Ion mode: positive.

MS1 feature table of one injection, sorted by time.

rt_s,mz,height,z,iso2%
1076,138.994,6.3e1,-,-
1076,152.999,6.0e1,-,-
1076,200.994,5.9e1,-,-
1076,146.980,5.4e1,-,-
1076,371.782,4.7e1,-,-
1076,525.691,3.6e1,-,-
1076,129.956,3.3e1,-,-
1077,304.883,1.2e2,-,-
1077,271.882,6.0e1,-,-
1077,109.021,4.4e1,-,-
1077,147.969,1.3e2,-,-
1077,275.884,1.2e2,-,-
1077,171.993,1.1e2,-,-
1077,256.871,9.3e1,-,-
1077,288.885,6.9e1,-,-
1077,131.975,4.0e1,-,-
1078,512.808,3.7e1,-,-
1078,408.774,1.4e2,-,-
1078,247.942,8.4e1,-,-
1078,183.988,7.1e1,-,-
1078,180.993,4.6e1,-,-
1079,184.984,7.7e1,1,-
1079,276.892,6.2e1,-,-
1079,140.960,5.3e1,-,-
1079,125.964,5.3e1,-,-
1079,509.696,4.3e1,-,-
1079,138.997,4.2e1,-,-
1079,111.522,3.7e1,-,-
1079,114.967,1.3e2,-,-
1079,480.701,7.5e1,-,-
1079,263.858,7.1e1,-,-
1079,294.851,4.8e1,-,-
1079,597.626,3.8e1,-,-
1080,509.705,5.7e1,-,-
1080,361.784,4.1e1,-,-
1080,190.980,3.7e1,-,-
1080,289.885,3.5e1,-,-
1080,247.865,3.8e1,-,-
1081,244.864,5.4e1,-,-
1081,296.859,3.4e1,-,-
1081,259.886,1.2e2,-,-
1081,275.882,9.6e1,-,-
1081,285.887,8.0e1,-,-
1081,318.788,7.5e1,-,-
1082,183.985,6.3e1,-,-
1082,143.043,3.6e1,-,-
1082,143.960,6.5e1,-,-
1082,260.877,4.4e1,-,-
1083,140.959,4.8e1,-,-
1083,115.968,8.1e1,-,-
1083,153.951,5.9e1,-,-
1084,275.888,6.5e1,-,-
1084,263.863,5.5e1,-,-
1085,153.953,5.5e1,-,-
1085,130.007,3.8e1,-,-
1086,305.890,3.9e1,-,-
1088,147.968,3.4e1,-,-
1090,363.786,5.7e1,-,-
1091,259.882,4.5e1,-,-
1093,158.002,6.4e1,-,-
1093,184.984,3.4e1,-,-
1094,145.930,3.8e1,-,-
1097,182.977,8.8e1,-,-
1102,139.963,6.4e1,-,-
1103,145.929,3.4e1,-,-
1106,145.931,4.7e1,-,-
1108,158.002,5.9e1,-,-
1109,186.954,4.5e1,-,-
1114,139.966,4.4e1,-,-
1119,139.962,4.2e1,-,-
1119,143.960,6.5e1,-,-
1123,139.965,3.8e1,-,-
1123,246.859,3.3e1,-,-
1132,106.992,3.4e1,-,-
1136,145.932,5.9e1,-,-
1138,128.951,4.2e1,-,-
1139,143.957,5.0e1,-,-
1144,106.990,3.7e1,-,-
1152,145.930,5.7e1,-,-
1161,130.965,4.4e1,-,-
